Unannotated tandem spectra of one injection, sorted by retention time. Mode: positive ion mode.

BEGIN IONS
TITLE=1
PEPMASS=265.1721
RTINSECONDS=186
116.0617 26
125.1059 30
126.9846 24
129.0483 24
130.0418 29
159.0822 28
165.0225 29
167.1065 43
176.0590 25
177.1317 28
184.0438 28
189.1261 50
189.1525 35
190.9974 29
193.0812 26
199.0690 25
201.0714 34
205.0834 26
207.1388 29
207.2132 28
209.1174 72
229.1404 61
231.1354 67
235.0639 26
245.1099 30
246.0821 28
247.0812 37
249.1463 100
END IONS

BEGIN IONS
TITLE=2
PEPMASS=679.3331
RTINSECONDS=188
105.0742 8
126.9855 7
158.1057 7
181.0480 11
195.1359 7
209.1238 6
233.0667 7
248.0825 7
274.2328 8
310.1402 7
311.0478 9
317.0979 7
335.1714 10
337.1058 52
337.1823 7
338.1153 9
343.0976 8
362.0560 7
365.1366 100
366.1407 22
377.1504 7
399.2493 11
456.1205 9
458.0972 7
463.1626 7
481.0430 9
494.0600 7
502.6532 8
END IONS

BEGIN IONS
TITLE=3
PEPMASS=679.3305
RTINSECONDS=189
98.0244 6
118.0732 5
153.0909 6
175.1527 5
229.0518 6
238.0303 5
265.0262 6
265.1492 5
267.1214 5
267.1683 6
271.1007 6
275.0943 6
277.0917 6
315.1605 9
325.6920 5
337.1039 57
337.2209 5
338.1114 18
351.1713 5
365.1382 100
365.1907 8
366.1388 19
367.1345 9
386.7289 5
471.9504 6
517.4943 6
553.5817 6
562.6427 5
END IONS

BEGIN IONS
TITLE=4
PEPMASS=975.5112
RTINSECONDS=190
107.0492 9
134.0684 4
189.0405 2
207.0673 3
257.0690 2
259.0856 6
267.0840 3
289.0713 4
305.0906 3
315.1588 9
316.1632 9
346.0592 3
494.2308 6
495.2442 4
496.1845 5
496.2487 3
496.6828 13
497.6906 3
499.1938 100
500.1973 23
501.1987 6
503.1154 4
504.6612 3
569.1840 3
734.2903 5
734.7914 8
735.2891 3
735.7813 3
END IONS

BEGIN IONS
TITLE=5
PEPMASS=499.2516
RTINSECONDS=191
106.0363 25
107.0501 43
137.0553 29
151.0406 43
169.0543 45
181.0468 24
185.1098 37
186.0805 29
199.0395 26
213.0089 25
233.1564 24
237.0801 25
249.0636 27
255.1565 28
256.1261 25
265.1426 45
273.0223 30
288.0505 30
301.0994 27
313.0895 38
318.1396 29
324.9565 29
335.1826 33
337.1036 100
378.0930 24
406.1775 26
415.1465 24
456.2265 24
END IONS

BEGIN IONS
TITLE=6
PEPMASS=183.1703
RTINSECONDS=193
95.0123 4
95.0471 4
97.9679 11
100.0723 5
104.9681 4
107.0151 4
107.0759 6
111.0447 4
111.9833 5
123.0825 4
125.0593 7
125.9858 4
128.0654 6
137.0981 6
139.0419 4
148.0576 5
151.0606 5
153.0529 17
154.0557 4
154.1258 5
156.0795 5
156.1380 100
157.1385 13
158.1381 5
167.1055 4
181.0497 54
181.1353 4
END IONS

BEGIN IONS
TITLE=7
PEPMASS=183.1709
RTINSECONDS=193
97.9652 4
110.0374 5
110.0997 5
111.0091 4
121.0603 5
123.0064 4
123.0439 5
125.0611 4
139.1099 8
145.0177 4
147.0818 5
149.0997 4
153.0550 11
154.0641 5
155.0751 4
156.1377 100
157.1417 16
162.9650 4
163.0260 4
181.0509 25
END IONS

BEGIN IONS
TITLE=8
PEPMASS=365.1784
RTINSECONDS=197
96.0540 68
105.0344 62
117.0019 62
143.0682 73
170.1134 73
176.1066 62
184.0628 59
185.0784 62
195.0971 97
201.0913 76
205.0751 62
205.1320 65
216.0845 76
236.1016 68
242.1092 62
243.0966 100
248.0919 81
255.0900 65
256.2727 65
259.0750 73
267.1515 62
268.1037 65
301.0858 65
302.1000 76
362.9912 70
363.1740 97
363.2147 76
363.6620 62
END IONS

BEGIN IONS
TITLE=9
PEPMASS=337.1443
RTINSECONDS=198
95.0821 14
105.0660 15
109.1027 13
137.1285 15
145.1088 14
168.9949 13
188.9721 15
190.0972 19
197.0348 15
211.0807 14
211.1009 22
217.0588 17
217.1205 12
219.1113 15
235.0914 14
237.1323 16
241.1417 13
244.1739 17
247.0782 14
249.0856 15
251.0885 15
252.0820 17
259.1295 12
277.1446 17
291.1330 13
299.1617 12
319.0660 17
335.1821 100
END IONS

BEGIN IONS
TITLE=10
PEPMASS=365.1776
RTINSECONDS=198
110.9778 14
129.0348 19
135.0479 16
149.0998 16
155.1074 14
168.0708 14
195.0960 28
203.1462 14
205.0750 21
211.0721 16
217.0735 15
249.1452 15
251.1275 100
255.1248 14
259.1325 16
261.1272 16
267.1278 14
275.0631 15
278.1352 19
286.0798 15
286.1135 15
291.1560 20
293.1321 16
308.1545 20
309.1664 32
345.1647 23
363.1591 17
363.2146 17
END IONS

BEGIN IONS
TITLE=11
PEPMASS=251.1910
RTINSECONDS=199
100.1102 100
101.0574 68
110.9777 71
111.0870 77
123.0836 65
128.0609 65
135.1188 74
157.0174 74
160.0692 90
169.1178 68
171.0482 68
176.0604 71
181.1046 90
182.0531 68
184.0923 77
187.1126 81
193.1191 71
200.9671 68
205.1269 81
207.0357 77
216.0230 77
217.0927 68
217.1189 71
219.0906 90
231.1055 77
232.0750 94
237.0862 81
249.1403 87
END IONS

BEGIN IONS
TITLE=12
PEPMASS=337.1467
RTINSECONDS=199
93.0687 7
165.1246 7
170.0303 8
188.0657 7
193.1218 10
195.0248 7
208.0698 7
217.1583 7
219.0847 8
221.0816 6
224.1372 8
225.0937 10
235.1279 10
235.1583 9
255.1374 8
257.0880 9
257.1805 8
263.0845 7
270.1029 12
276.1787 8
309.1079 7
321.1576 8
335.1821 100
END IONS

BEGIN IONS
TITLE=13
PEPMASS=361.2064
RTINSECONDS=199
105.0334 38
115.0614 8
123.0483 12
128.0654 10
143.1086 8
153.0908 8
161.0716 9
163.0757 100
164.0784 34
167.0695 12
179.0706 11
181.0849 11
188.0930 8
193.0859 8
207.0955 16
208.0928 8
212.0466 8
234.1289 9
250.0907 8
253.0879 9
273.1143 8
300.0927 9
306.1646 8
310.2206 8
311.1423 11
317.1349 17
318.1325 10
349.1581 8
END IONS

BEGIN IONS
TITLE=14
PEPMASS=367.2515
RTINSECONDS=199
123.1167 4
137.0237 4
137.0562 4
167.0695 6
169.1422 4
172.0482 4
185.1150 8
195.0996 4
207.0987 4
211.0996 4
222.1294 4
231.0783 4
245.0476 6
247.1093 4
251.1247 8
252.1326 6
260.1416 5
265.1490 4
275.1718 6
291.1616 8
307.1534 4
309.1677 9
337.1294 4
350.1918 4
351.1934 4
364.2193 4
365.1357 100
365.1961 18
END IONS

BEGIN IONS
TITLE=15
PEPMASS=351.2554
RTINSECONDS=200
105.0680 39
122.0381 41
123.0417 44
137.0935 46
147.0457 39
152.0716 41
161.0948 43
175.0658 44
175.1421 48
189.9875 39
205.0892 44
227.9096 43
235.0939 87
266.0986 44
269.0876 37
277.1412 41
282.0150 41
293.1371 39
303.1834 44
305.2086 37
315.1747 43
318.0829 52
321.1042 44
326.0830 44
327.1394 37
333.2344 41
349.1610 44
349.1973 100
END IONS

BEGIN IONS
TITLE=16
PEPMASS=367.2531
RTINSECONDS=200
109.1027 3
121.1020 3
130.0826 5
138.0287 3
146.0972 3
157.9707 3
191.0633 3
195.0960 4
219.1053 3
234.1229 6
235.2163 3
240.0529 5
243.0980 5
251.1232 13
263.0939 5
266.1245 3
267.1602 5
285.1523 3
287.1064 3
291.1557 6
309.1656 13
336.0898 3
339.1220 3
347.1141 4
349.1902 3
352.2189 4
365.1361 100
365.1893 17
END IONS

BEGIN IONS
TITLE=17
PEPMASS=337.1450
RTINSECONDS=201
95.0840 14
98.9775 16
109.0279 14
136.0456 13
146.0708 13
148.0286 13
151.0655 14
163.1124 13
171.0248 13
179.0635 14
184.0708 16
188.0712 14
193.1219 16
213.1248 16
217.0998 13
217.1467 14
221.0817 13
223.1411 16
247.1750 13
261.1464 13
263.0746 13
266.1116 15
269.0355 13
277.1023 13
295.0407 14
313.0955 17
321.1648 14
335.1833 100
END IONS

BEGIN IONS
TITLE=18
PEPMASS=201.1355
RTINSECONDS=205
95.0859 17
100.0445 11
101.0585 92
103.0701 10
111.0434 85
112.0456 15
123.0814 9
129.0547 100
129.0935 12
130.0567 13
131.0846 20
133.0634 10
137.0586 10
137.0990 12
140.0449 9
144.0067 14
147.0632 11
154.1258 11
155.1084 13
156.1392 9
165.0875 9
170.0848 9
181.0698 11
181.1153 10
181.1340 10
183.0993 10
195.8976 9
199.1503 10
END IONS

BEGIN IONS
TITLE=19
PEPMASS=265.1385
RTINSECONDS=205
103.0580 8
109.0777 8
117.0018 8
120.9947 8
121.0701 7
131.0550 7
145.0666 10
147.1204 8
165.0935 9
174.0727 10
175.0052 7
176.0829 9
177.0867 8
186.1103 8
191.1045 9
193.0834 13
194.0912 14
205.0892 10
207.1101 9
210.0794 8
221.1615 8
223.0942 100
224.0954 12
229.1278 10
241.1024 9
247.1468 10
253.1184 8
260.0710 8
END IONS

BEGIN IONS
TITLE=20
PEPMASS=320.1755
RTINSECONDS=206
93.0744 4
106.0403 5
107.0430 5
107.0891 5
120.0343 5
120.9955 4
124.0450 4
133.0529 6
137.0608 7
141.0891 4
147.0488 5
171.9803 8
185.0115 9
189.0731 4
203.0217 6
217.0791 5
220.0824 10
220.1247 4
223.0972 4
228.1106 4
229.0914 100
230.0923 5
238.0944 9
264.1526 4
265.1780 7
273.0287 4
283.1895 4
284.1563 4
END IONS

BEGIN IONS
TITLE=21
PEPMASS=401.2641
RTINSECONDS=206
107.0500 5
111.0452 12
112.0443 4
121.0603 5
123.0465 5
124.0428 4
129.0535 11
183.1012 7
184.1057 4
200.8120 4
201.0769 4
201.1116 100
202.1173 17
203.1185 6
216.0696 4
229.0906 5
249.1111 5
259.1451 4
265.1115 5
277.1873 6
299.0602 4
301.1061 5
303.0836 4
347.2250 5
368.2029 4
379.2535 5
384.0862 5
399.2982 4
END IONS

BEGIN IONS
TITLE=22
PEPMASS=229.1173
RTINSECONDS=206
103.0741 22
105.0357 81
106.0403 22
109.0648 24
121.0991 27
127.0738 37
129.0595 27
141.0291 25
149.0609 100
153.0945 41
155.0701 25
167.0001 25
173.0589 28
175.1164 41
185.0124 37
186.9569 23
187.0504 30
188.0710 23
196.0812 32
202.0536 23
207.0671 28
209.0632 25
209.1555 36
210.1582 32
211.0930 44
219.0827 26
220.0834 25
227.1620 36
END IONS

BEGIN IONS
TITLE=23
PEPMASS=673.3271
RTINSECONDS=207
97.0268 5
105.0333 5
121.0668 5
125.0598 8
137.0576 18
151.0392 100
153.0555 9
169.0478 14
181.0508 22
182.0492 5
206.0783 5
224.1489 5
295.0786 14
296.0845 7
313.0909 60
314.0922 13
327.1584 12
328.1538 6
331.1546 7
343.1007 12
351.1729 5
421.1573 6
429.7638 5
433.1049 5
457.1779 5
480.2665 5
486.3073 5
526.3192 5
END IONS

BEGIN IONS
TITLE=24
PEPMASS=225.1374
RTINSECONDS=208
101.0473 10
105.0702 9
109.0631 9
110.0663 9
113.0631 8
127.0742 17
134.0652 9
145.1039 9
149.0596 30
151.1152 12
153.1301 8
166.0556 8
167.1086 9
172.1212 8
173.0249 10
173.1349 9
177.0417 12
178.1360 8
179.1405 10
207.1336 23
208.1300 9
209.1076 8
209.1580 9
211.0979 10
215.0946 10
220.9869 9
223.0938 100
223.1350 14
END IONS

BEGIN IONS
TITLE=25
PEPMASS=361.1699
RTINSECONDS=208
105.0331 28
107.0912 8
111.0447 15
145.0728 8
163.0757 100
164.0769 13
165.0823 12
167.0615 7
179.0705 17
184.9484 8
193.1466 7
196.0511 7
197.0592 7
204.0738 9
213.1510 7
225.0561 7
228.0716 8
230.1150 9
230.9936 8
231.0631 7
234.0832 7
251.1324 7
299.0945 8
301.1126 11
321.1860 7
330.1129 9
343.1194 14
361.1721 8
END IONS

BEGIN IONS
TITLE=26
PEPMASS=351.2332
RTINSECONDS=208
105.0353 95
111.0450 52
125.0924 60
126.0259 58
132.0607 60
139.0403 62
141.1198 60
155.0336 50
155.1048 60
163.0793 58
168.0501 65
170.0615 75
171.0696 95
177.1290 50
181.1335 100
204.0795 60
209.1121 50
225.1205 70
238.0760 50
246.1662 60
249.1105 55
259.0747 52
312.1988 52
320.0965 55
333.1508 58
335.0770 58
349.1667 58
349.1957 87
END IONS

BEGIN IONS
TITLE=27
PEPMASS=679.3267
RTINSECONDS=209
103.0453 5
107.0521 4
110.0676 5
133.0680 6
137.0616 6
157.0997 7
181.0476 6
181.0900 5
200.1533 5
223.1303 5
277.0948 5
314.1005 5
335.1846 8
337.1040 37
338.1107 7
339.1023 8
351.1894 5
353.2420 5
365.1356 100
365.1961 8
366.1406 24
367.1421 6
379.1375 5
437.1740 5
513.7194 5
569.2142 7
599.2256 6
646.8886 5
END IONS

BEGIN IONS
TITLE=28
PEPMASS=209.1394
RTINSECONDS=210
95.0503 5
99.0451 7
104.0636 5
105.0342 44
106.0384 9
109.1036 9
110.0706 5
123.0883 5
123.1211 4
133.0998 11
135.0814 8
137.0959 4
149.0594 100
149.0983 4
150.0633 8
151.0813 5
151.1111 8
153.0171 5
153.0904 7
165.0404 5
165.0966 5
175.0895 4
189.0848 5
189.1197 5
191.1411 5
192.1891 5
196.0981 6
207.0701 4
END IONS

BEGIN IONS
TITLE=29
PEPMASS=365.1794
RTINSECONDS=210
121.0954 42
125.0924 50
143.1110 40
167.0654 42
176.0801 40
189.0869 52
196.0658 50
196.1399 46
205.0608 48
208.1060 48
215.0860 52
221.1083 46
225.1117 48
235.0487 44
236.0679 46
278.1119 42
280.1150 44
283.0945 52
283.1247 48
292.1686 44
309.1695 44
325.2828 56
334.0952 42
345.2164 42
362.1959 48
363.1449 77
363.1815 98
363.2100 100
END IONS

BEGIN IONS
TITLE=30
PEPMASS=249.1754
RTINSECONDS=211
97.0386 87
130.0441 75
133.0566 84
135.1126 62
137.0936 62
143.0872 81
163.1454 75
169.0518 84
173.1349 100
179.0688 78
183.1198 69
184.0789 66
185.0107 62
195.0193 72
196.0898 69
197.0794 75
206.0928 62
211.0632 69
212.1788 78
216.0640 87
219.1054 81
221.1142 75
231.1026 69
232.0799 72
232.1496 84
233.1014 66
238.1284 72
242.1245 75
END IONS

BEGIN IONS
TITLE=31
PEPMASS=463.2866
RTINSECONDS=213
107.0489 75
131.0491 24
133.0649 12
141.0656 10
144.0581 17
145.0614 13
147.0786 11
149.0632 13
173.0615 20
173.0969 17
187.1110 17
189.1290 25
213.1271 17
279.1319 12
283.1690 68
284.1691 10
295.1755 12
307.1694 100
308.1732 20
319.1720 20
331.1696 19
345.1848 21
347.1659 9
349.1795 93
373.1803 15
374.1818 20
391.1892 26
409.1989 12
END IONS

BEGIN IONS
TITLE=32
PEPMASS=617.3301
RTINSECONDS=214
105.0741 39
116.0702 44
117.0684 39
133.1034 44
146.1140 39
153.0908 42
187.1152 51
201.0121 51
233.0864 44
254.1347 42
265.1101 42
285.1891 41
299.1702 56
309.2127 39
319.1545 39
337.1024 68
339.1255 49
351.1448 42
376.2355 44
381.1882 59
411.1614 41
429.1747 46
523.6543 41
542.5679 44
589.7060 46
614.2418 68
614.7568 100
615.2204 53
END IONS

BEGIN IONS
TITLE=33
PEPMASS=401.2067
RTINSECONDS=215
128.0600 22
156.0578 16
167.0687 46
195.0664 16
205.0820 25
207.0694 20
208.0527 29
217.0864 72
218.0859 16
219.0804 21
219.1004 23
220.0850 16
229.0774 13
233.0916 17
235.0918 14
245.1239 18
247.0877 14
251.0704 15
320.1019 14
323.1269 25
330.1121 34
331.1147 19
339.1227 16
343.1153 23
351.1255 28
356.1194 14
383.1474 100
384.1526 28
END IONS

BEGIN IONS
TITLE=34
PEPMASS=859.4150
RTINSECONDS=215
131.0864 9
133.1024 8
159.0445 9
173.0564 14
177.0947 9
193.1011 9
205.0892 15
206.0927 10
219.1059 8
219.1392 14
236.1167 9
245.1223 10
298.0880 9
313.1270 9
315.0863 10
316.1743 9
372.1126 9
439.6622 9
441.1524 100
441.2493 13
442.1546 40
445.2806 9
549.3463 11
584.1378 12
597.8458 9
642.3554 11
726.9186 9
857.3593 9
END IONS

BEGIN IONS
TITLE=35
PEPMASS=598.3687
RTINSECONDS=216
98.9838 12
107.0478 10
125.0000 22
125.0947 14
141.0915 15
163.0768 11
166.0713 8
178.0750 9
184.0730 100
185.0746 15
197.0806 9
210.0794 8
217.1261 8
221.0491 9
230.9151 10
260.0358 8
267.1559 8
281.1874 9
282.0950 18
297.1775 10
333.1472 10
376.2241 9
401.1520 14
418.1620 11
463.1580 10
468.4405 9
529.1927 9
595.8445 10
END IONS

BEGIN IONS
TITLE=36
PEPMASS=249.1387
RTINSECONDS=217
103.0550 23
105.0578 23
109.0964 23
115.0678 27
123.0792 26
133.0662 24
135.1148 24
136.0455 24
149.0585 25
159.0846 26
170.0822 29
185.1323 27
187.0065 26
193.0417 26
198.0435 27
205.0322 27
214.0810 24
214.1246 26
216.0551 31
219.1023 27
221.0520 25
222.9999 24
226.9470 27
233.1169 26
237.1382 24
247.0718 26
247.1747 29
249.1412 100
END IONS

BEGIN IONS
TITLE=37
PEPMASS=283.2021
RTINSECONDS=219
105.0314 4
105.0701 5
107.0492 100
108.0528 16
111.1140 3
121.0644 5
127.0751 3
133.0623 11
146.0709 4
147.0830 12
151.1487 4
163.0743 3
176.1567 3
183.1098 3
186.0996 4
189.1289 16
190.1310 4
197.0432 4
197.0822 3
209.1152 4
222.1562 4
223.1353 6
249.1484 3
253.1881 3
265.1571 5
267.1636 4
281.1379 4
281.1683 3
END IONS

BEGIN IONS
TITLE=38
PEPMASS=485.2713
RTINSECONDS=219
111.0762 64
117.0686 73
133.0681 79
159.0772 70
161.0645 61
165.0481 67
179.0023 61
189.1034 73
255.1026 70
257.1104 61
259.2126 82
267.0661 100
268.8790 76
269.1356 76
274.1472 61
277.1413 79
283.1624 61
305.2018 70
335.0992 64
341.2345 61
347.0809 67
351.2532 61
359.1487 64
364.2195 94
408.1553 70
425.1274 67
429.2059 70
433.2213 64
END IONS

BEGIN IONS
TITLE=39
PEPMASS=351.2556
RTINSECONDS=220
95.0841 23
107.0477 25
135.0410 24
151.0957 38
153.0270 24
161.0393 24
177.0789 26
179.0689 22
182.1122 22
183.1413 22
189.1253 24
200.1422 25
203.1123 22
205.1206 31
213.1658 25
234.1017 26
240.0623 22
243.0134 23
246.9970 25
247.1845 24
251.0981 24
254.0874 24
268.1525 26
333.1635 25
342.1019 26
347.2291 26
349.1615 53
349.1990 100
END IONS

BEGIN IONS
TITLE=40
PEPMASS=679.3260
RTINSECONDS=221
91.0542 9
107.0481 10
199.1140 7
231.1430 11
270.1619 7
281.8315 7
295.1842 7
304.1017 7
337.1043 53
338.1092 9
339.1063 10
339.7046 8
340.1262 7
351.2181 11
365.1358 100
366.1383 39
367.2044 8
400.2329 8
415.0941 7
422.2421 7
450.9377 7
483.9606 7
550.3211 8
562.1569 7
588.3458 8
600.6108 7
609.0213 9
659.4200 7
END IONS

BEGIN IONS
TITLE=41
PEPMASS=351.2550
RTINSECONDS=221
105.0726 18
109.0654 17
116.0618 18
123.0365 21
141.0279 23
181.0841 18
192.0778 18
195.0980 17
207.1446 18
237.1140 18
249.1484 19
253.0711 19
263.0926 20
266.1376 17
267.1551 21
271.0843 18
271.2316 21
277.2241 17
291.1590 18
293.1415 17
313.8947 18
319.1904 18
321.1258 20
333.2001 24
335.1793 26
342.1497 21
349.1615 44
349.1974 100
END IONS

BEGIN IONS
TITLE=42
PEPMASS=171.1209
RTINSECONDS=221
91.0533 9
95.0511 7
95.0843 26
97.0641 9
99.0497 6
105.0693 5
107.0831 10
109.1018 25
111.0448 5
113.0577 17
114.9719 7
115.0529 6
117.0705 7
119.0854 11
125.0998 15
127.1098 16
132.0038 6
135.0788 14
137.0950 28
138.1000 7
141.0279 5
153.0907 6
153.1303 6
155.0555 5
155.1062 100
END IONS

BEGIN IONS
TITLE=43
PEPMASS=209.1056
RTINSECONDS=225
94.0380 7
99.0467 8
105.0346 23
105.0742 6
106.0359 6
107.0460 10
109.0649 7
117.0320 6
121.0661 18
121.0998 6
125.0970 6
133.0972 6
135.0409 10
137.0609 6
137.1284 6
139.1111 10
149.0597 100
149.1290 6
153.0220 7
153.0943 7
165.1272 6
168.0708 6
176.0539 7
177.0566 19
178.0485 6
181.0983 7
189.1252 8
207.0656 6
END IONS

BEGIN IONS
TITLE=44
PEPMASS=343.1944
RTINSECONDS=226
86.9669 7
91.0523 7
105.0346 49
106.0375 7
107.0440 7
108.0895 7
109.1027 7
111.0813 8
141.0893 7
163.0760 100
164.0794 9
171.1003 8
173.1323 8
175.0869 9
180.0600 8
189.1198 8
189.1690 7
193.1606 13
209.1469 7
211.1678 12
239.1082 8
275.2016 9
289.1822 7
289.2228 8
293.2108 21
307.1606 7
311.2221 37
341.1528 8
END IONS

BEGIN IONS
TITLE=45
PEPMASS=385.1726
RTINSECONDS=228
93.0726 11
95.0200 11
153.0549 44
169.0672 16
197.0598 19
213.1119 12
223.0690 16
235.0781 16
239.1080 11
245.0751 20
251.0695 20
267.1006 13
277.0815 14
290.0956 12
292.0729 13
295.1006 20
319.0976 14
323.0900 100
337.1006 23
340.1179 22
351.1231 14
355.1141 63
357.1270 13
367.1152 18
368.1191 13
369.1322 30
383.1954 26
383.2305 14
END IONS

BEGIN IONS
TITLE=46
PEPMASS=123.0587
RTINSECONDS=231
97.0308 10
105.0335 100
106.0354 10
121.0972 9
END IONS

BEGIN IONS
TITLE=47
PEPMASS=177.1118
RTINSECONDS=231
105.0334 100
106.0363 12
107.0368 4
115.0052 5
116.0146 4
116.9975 6
119.0854 5
120.0692 5
120.0910 6
123.0452 38
123.0858 4
129.0247 5
133.1032 6
135.0402 5
147.0332 10
159.0997 5
161.1301 6
165.0389 8
170.0462 4
175.1470 12
END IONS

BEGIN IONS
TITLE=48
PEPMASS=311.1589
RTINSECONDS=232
105.0331 16
107.1386 2
117.0004 3
127.1114 2
129.0225 2
147.0300 2
160.9902 23
178.9997 14
197.0116 12
214.0751 14
214.1197 1
214.1480 2
215.0234 9
215.0825 2
222.9910 2
223.0799 100
224.0831 6
225.0759 3
228.0387 2
232.0845 16
233.0536 2
236.1137 2
251.0607 6
269.0678 8
270.1683 2
291.1940 6
293.2111 4
309.1270 2
END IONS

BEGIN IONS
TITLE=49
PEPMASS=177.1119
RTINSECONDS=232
93.0690 9
105.0344 100
106.0370 25
118.0407 10
123.0468 35
124.0473 12
125.0058 11
125.0480 9
129.0207 23
133.1011 11
134.1068 10
143.0824 13
147.0340 17
149.0609 10
152.8769 10
163.1250 14
163.9947 14
164.0405 9
165.0445 22
170.0501 24
175.1489 6
END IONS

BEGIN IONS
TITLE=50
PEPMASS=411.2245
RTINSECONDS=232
91.0528 3
105.0342 4
121.0276 2
123.0770 2
179.0004 4
183.1371 2
196.0897 2
198.0519 2
214.0676 3
215.0918 2
217.0836 100
218.0863 18
219.0887 3
223.0809 7
224.0538 2
224.0788 3
235.0938 3
269.0331 2
287.0518 5
303.1211 2
305.0584 4
306.1855 2
309.1394 2
311.1229 9
314.1391 3
351.1381 5
359.1083 2
379.2422 3
END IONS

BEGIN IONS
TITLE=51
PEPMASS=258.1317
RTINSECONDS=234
105.0330 37
106.0374 6
122.9954 2
132.9671 2
133.0993 2
160.9894 3
161.9980 2
163.0753 100
164.0774 11
165.0775 5
173.1270 3
179.0029 7
188.9693 2
193.0804 2
197.0155 5
212.9045 3
215.0216 3
217.0832 4
223.1381 3
229.0848 2
236.0886 4
237.0863 3
238.0872 3
239.1288 37
240.1309 12
241.1349 4
245.0983 4
255.1121 2
END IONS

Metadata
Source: Homo sapiens
Mass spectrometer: maXis
Material: skin swab
Study: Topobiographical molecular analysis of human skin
